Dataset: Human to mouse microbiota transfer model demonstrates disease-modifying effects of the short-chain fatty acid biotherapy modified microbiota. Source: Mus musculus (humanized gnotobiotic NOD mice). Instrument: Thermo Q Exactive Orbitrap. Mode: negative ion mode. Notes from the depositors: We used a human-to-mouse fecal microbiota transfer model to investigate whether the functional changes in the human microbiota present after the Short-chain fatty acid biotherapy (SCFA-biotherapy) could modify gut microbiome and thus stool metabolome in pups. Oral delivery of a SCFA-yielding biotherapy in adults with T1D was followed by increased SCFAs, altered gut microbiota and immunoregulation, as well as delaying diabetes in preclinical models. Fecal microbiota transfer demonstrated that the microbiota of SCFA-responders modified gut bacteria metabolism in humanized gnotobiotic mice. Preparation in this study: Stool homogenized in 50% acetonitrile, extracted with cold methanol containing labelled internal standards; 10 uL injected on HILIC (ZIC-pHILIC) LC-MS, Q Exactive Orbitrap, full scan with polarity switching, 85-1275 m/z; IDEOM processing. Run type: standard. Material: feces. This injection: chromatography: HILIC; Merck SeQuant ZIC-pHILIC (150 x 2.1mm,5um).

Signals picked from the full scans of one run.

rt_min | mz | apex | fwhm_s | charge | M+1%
19.88 | 360.8508 | 4.3e4 | 51 | - | -
19.88 | 541.7628 | 3.9e4 | 21 | - | -
19.88 | 228.9574 | 3.1e4 | 57 | - | -
19.89 | 185.1056 | 5.5e4 | 34 | - | -
19.89 | 600.7614 | 5.2e4 | 56 | - | -
19.89 | 490.7913 | 4.6e4 | 25 | - | -
19.89 | 551.7569 | 3.5e4 | 5 | - | -
19.89 | 168.9487 | 3.3e4 | 59 | - | -
19.91 | 169.0417 | 1.5e5 | 7 | - | -
19.91 | 415.8432 | 4.5e4 | 19 | - | -
19.91 | 400.8416 | 4.4e4 | 54 | - | -
19.91 | 118.9576 | 3.4e4 | 42 | - | -
19.92 | 344.8771 | 1.1e5 | 72 | - | -
19.92 | 397.8337 | 7.6e4 | 17 | - | -
19.92 | 585.7606 | 4.4e4 | 9 | - | -
19.92 | 325.8537 | 3.9e4 | 45 | - | -
19.92 | 96.9881 | 3.6e4 | 63 | - | -
19.92 | 147.0296 | 3.2e4 | 14 | - | -
19.94 | 503.7962 | 3.3e4 | 8 | - | -
19.96 | 390.8447 | 6.3e4 | 14 | - | -
19.96 | 533.7752 | 5.0e4 | 76 | - | -
19.96 | 356.9036 | 3.6e4 | 11 | - | -
19.96 | 308.8650 | 3.5e4 | 30 | - | -
19.97 | 543.7732 | 4.7e4 | 11 | - | -
19.99 | 357.8430 | 4.1e4 | 10 | - | -
20.00 | 314.8583 | 7.3e4 | 77 | - | -
20.00 | 116.9505 | 4.8e4 | 32 | - | -
20.00 | 504.7953 | 4.4e4 | 46 | - | -
20.00 | 487.7836 | 4.4e4 | 24 | - | -
20.00 | 578.7706 | 3.6e4 | 58 | - | -
20.02 | 372.8629 | 5.4e4 | 10 | - | -
20.02 | 511.7839 | 4.2e4 | 20 | - | -
20.03 | 573.7501 | 3.5e4 | 19 | - | -
20.05 | 547.7802 | 3.6e4 | 17 | - | -
20.05 | 395.8223 | 3.4e4 | 11 | - | -
20.07 | 238.9134 | 1.1e5 | 99 | - | -
20.08 | 412.8343 | 9.6e4 | 72 | - | -
20.08 | 550.7619 | 3.8e4 | 24 | - | -
20.08 | 614.7385 | 3.8e4 | 10 | - | -
20.08 | 451.8144 | 3.3e4 | 16 | - | -
20.10 | 522.7800 | 3.2e4 | 8 | - | -
20.11 | 296.8719 | 5.5e4 | 69 | - | -
20.11 | 497.8074 | 4.2e4 | 67 | - | -
20.11 | 528.7983 | 3.5e4 | 10 | - | -
20.11 | 467.7865 | 3.3e4 | 23 | - | -
20.11 | 564.7652 | 3.2e4 | 10 | - | -
20.13 | 374.8287 | 5.5e4 | 24 | - | -
20.13 | 568.7741 | 3.6e4 | 29 | - | -
20.13 | 345.8483 | 3.5e4 | 43 | - | -
20.16 | 583.7480 | 4.3e4 | 12 | - | -
20.16 | 342.8643 | 4.0e4 | 53 | - | -
20.16 | 471.8129 | 4.0e4 | 10 | - | -
20.16 | 333.8824 | 3.5e4 | 57 | - | -
20.16 | 142.0509 | 3.5e4 | 26 | - | -
20.16 | 375.8256 | 3.2e4 | 27 | - | -
20.18 | 517.8003 | 4.4e4 | 23 | - | -
20.18 | 531.2553 | 4.3e4 | 42 | - | -
20.18 | 535.2895 | 3.9e4 | 7 | - | -
20.18 | 628.7455 | 3.4e4 | 10 | - | -
20.18 | 167.9317 | 3.3e4 | 42 | - | -
20.19 | 352.8641 | 7.0e4 | 64 | - | -
20.19 | 341.8458 | 4.7e4 | 17 | - | -
20.19 | 395.8222 | 4.2e4 | 15 | - | -
20.19 | 363.8351 | 3.5e4 | 26 | - | -
20.21 | 604.7405 | 3.7e4 | 25 | - | -
20.21 | 445.7958 | 3.5e4 | 20 | - | -
20.21 | 444.8268 | 3.2e4 | 11 | - | -
20.22 | 585.7591 | 4.0e4 | 17 | - | -
20.24 | 616.7376 | 4.6e4 | 15 | - | -
20.26 | 464.8216 | 5.1e4 | 60 | - | -
20.26 | 370.8449 | 4.6e4 | 31 | - | -
20.26 | 400.8130 | 3.5e4 | 34 | - | -
20.26 | 576.7625 | 3.3e4 | 9 | - | -
20.27 | 455.7931 | 3.3e4 | 30 | - | -
20.27 | 281.2487 | 3.3e4 | 59 | - | -
20.29 | 169.0382 | 5.7e4 | 20 | - | -
20.29 | 403.8092 | 3.7e4 | 14 | - | -
20.30 | 635.7316 | 3.2e4 | 5 | - | -
20.32 | 316.8695 | 8.7e4 | 139 | - | -
20.32 | 369.8518 | 8.5e4 | 141 | - | -
20.32 | 638.7340 | 3.6e4 | 10 | - | -
20.32 | 718.6932 | 3.3e4 | 10 | - | -
20.34 | 169.0295 | 5.3e4 | 6 | - | -
20.34 | 501.7855 | 3.3e4 | 9 | - | -
20.34 | 741.4976 | 3.2e4 | 40 | - | -
20.35 | 614.7422 | 3.7e4 | 10 | - | -
20.35 | 490.3057 | 3.5e4 | 62 | - | -
20.37 | 490.7908 | 4.3e4 | 85 | - | -
20.37 | 413.8339 | 4.0e4 | 22 | - | -
20.37 | 636.7304 | 3.9e4 | 74 | - | -
20.38 | 341.8686 | 1.8e5 | 154 | - | -
20.38 | 258.9086 | 7.2e4 | 31 | - | -
20.38 | 401.8392 | 3.2e4 | 10 | - | -
20.40 | 409.8258 | 1.1e5 | 140 | - | -
20.40 | 444.8253 | 3.6e4 | 8 | - | -
20.40 | 423.8307 | 3.5e4 | 40 | - | -
20.41 | 306.8970 | 1.3e5 | 368 | - | -
20.41 | 119.0502 | 3.6e4 | 110 | - | -
20.41 | 486.8125 | 3.2e4 | 6 | - | -
20.43 | 260.8809 | 4.0e4 | 9 | - | -
20.43 | 634.7257 | 3.5e4 | 7 | - | -
20.43 | 558.7771 | 3.4e4 | 10 | - | -
20.45 | 656.7274 | 3.3e4 | 12 | - | -
20.46 | 616.7377 | 3.5e4 | 11 | - | -
20.46 | 654.7149 | 3.5e4 | 6 | - | -
20.46 | 320.8496 | 3.3e4 | 14 | - | -
20.49 | 361.8652 | 1.2e5 | 150 | - | -
20.49 | 289.3885 | 3.9e4 | 18 | - | -
20.49 | 778.6647 | 3.3e4 | 12 | - | -
20.51 | 482.8040 | 5.6e4 | 65 | - | -
20.51 | 483.8014 | 4.4e4 | 84 | - | -
20.51 | 471.8104 | 3.7e4 | 59 | - | -
20.51 | 493.7987 | 3.4e4 | 15 | - | -
20.53 | 422.8347 | 4.6e4 | 69 | - | -
20.53 | 209.0092 | 3.4e4 | 9 | - | -
20.53 | 254.8561 | 3.3e4 | 76 | - | -
20.54 | 429.8231 | 9.4e4 | 98 | - | -
20.54 | 547.7803 | 5.0e4 | 18 | - | -
20.54 | 390.8438 | 3.5e4 | 28 | - | -
20.54 | 142.0510 | 3.4e4 | 10 | - | -
20.54 | 470.8092 | 3.2e4 | 19 | - | -
20.56 | 447.8333 | 4.8e4 | 92 | - | -
20.56 | 281.8717 | 4.4e4 | 26 | - | -
20.56 | 169.0294 | 4.2e4 | 7 | - | -
20.57 | 512.7818 | 6.1e4 | 119 | - | -
20.57 | 604.7402 | 3.5e4 | 37 | - | -
20.59 | 525.7890 | 3.3e4 | 66 | - | -
20.62 | 419.8261 | 7.0e4 | 93 | - | -
20.62 | 585.7592 | 4.0e4 | 20 | - | -
20.64 | 326.8672 | 1.5e5 | 139 | - | -
20.64 | 540.7643 | 4.0e4 | 74 | - | -
20.64 | 575.7640 | 3.5e4 | 15 | - | -
20.65 | 535.7860 | 4.4e4 | 18 | - | -
20.65 | 519.7708 | 4.2e4 | 35 | - | -
20.65 | 564.7661 | 3.9e4 | 43 | - | -
20.67 | 378.8312 | 5.8e4 | 45 | - | -
20.67 | 451.8134 | 4.0e4 | 84 | - | -
20.67 | 460.7994 | 3.3e4 | 14 | - | -
20.67 | 261.1372 | 3.3e4 | 75 | - | -
20.69 | 522.7796 | 4.6e4 | 20 | - | -
20.69 | 149.0091 | 4.3e4 | 110 | - | -
20.69 | 615.7363 | 3.3e4 | 34 | - | -
20.72 | 514.7944 | 4.6e4 | 23 | - | -
20.72 | 378.8527 | 3.5e4 | 12 | - | -
20.72 | 342.8642 | 3.2e4 | 21 | - | -
20.73 | 646.7257 | 3.6e4 | 22 | - | -
20.73 | 473.8051 | 3.4e4 | 27 | - | -
20.75 | 586.7524 | 4.7e4 | 48 | - | -
20.75 | 654.7132 | 3.4e4 | 24 | - | -
20.75 | 760.6745 | 3.2e4 | 9 | - | -
20.75 | 370.8461 | 3.2e4 | 9 | - | -
20.77 | 520.7689 | 4.4e4 | 153 | - | -
20.77 | 448.8042 | 3.5e4 | 17 | - | -
20.77 | 517.8015 | 3.2e4 | 6 | - | -
20.78 | 561.7581 | 3.7e4 | 7 | - | -
20.78 | 486.7821 | 3.3e4 | 21 | - | -
20.80 | 360.8510 | 3.6e4 | 37 | - | -
20.81 | 530.7664 | 6.1e4 | 45 | - | -
20.81 | 403.8089 | 4.2e4 | 21 | - | -
20.81 | 543.7734 | 3.7e4 | 10 | - | -
20.83 | 562.7548 | 6.1e4 | 55 | - | -
20.83 | 278.8644 | 3.4e4 | 16 | - | -
20.85 | 260.8750 | 4.7e4 | 16 | - | -
20.86 | 349.8555 | 1.0e5 | 165 | - | -
20.86 | 401.8385 | 3.2e4 | 22 | - | -
20.88 | 278.8815 | 7.3e4 | 195 | - | -
20.88 | 632.7249 | 3.2e4 | 20 | - | -
20.88 | 445.7963 | 3.2e4 | 24 | - | -
20.89 | 273.8840 | 1.4e5 | 173 | - | -
20.89 | 633.7203 | 3.2e4 | 6 | - | -
20.91 | 271.8720 | 4.4e4 | 42 | - | -
20.91 | 470.7978 | 3.7e4 | 20 | - | -
20.93 | 260.8804 | 4.8e4 | 24 | - | -
20.93 | 498.7774 | 4.6e4 | 60 | - | -
20.93 | 548.7505 | 3.3e4 | 7 | - | -
20.94 | 407.8165 | 3.5e4 | 32 | - | -
20.96 | 372.8686 | 3.4e4 | 13 | - | -
20.99 | 341.8451 | 3.3e4 | 79 | - | -
21.01 | 480.7938 | 5.2e4 | 123 | - | -
21.01 | 448.8036 | 3.2e4 | 40 | - | -
21.02 | 153.0193 | 1.3e5 | 15 | - | -
21.04 | 615.7376 | 3.6e4 | 13 | - | -
21.04 | 256.4025 | 3.6e4 | 45 | - | -
21.05 | 654.7123 | 3.2e4 | 4 | - | -
21.07 | 307.8695 | 6.0e4 | 86 | - | -
21.07 | 582.7482 | 4.2e4 | 48 | - | -
21.07 | 535.7853 | 3.4e4 | 24 | - | -
21.09 | 300.8947 | 4.0e4 | 88 | - | -
21.09 | 321.8466 | 4.0e4 | 107 | - | -
21.09 | 672.7019 | 3.5e4 | 27 | - | -
21.09 | 325.8535 | 3.4e4 | 22 | - | -
21.09 | 547.7806 | 3.3e4 | 26 | - | -
21.10 | 591.7364 | 3.8e4 | 95 | - | -
21.12 | 445.7964 | 3.2e4 | 45 | - | -
21.14 | 426.8152 | 6.8e4 | 76 | - | -
21.15 | 356.8437 | 1.3e5 | 150 | - | -
21.15 | 427.8107 | 5.7e4 | 90 | - | -
21.15 | 447.8048 | 4.3e4 | 41 | - | -
21.15 | 549.7503 | 3.6e4 | 12 | - | -
21.15 | 286.3798 | 3.3e4 | 11 | - | -
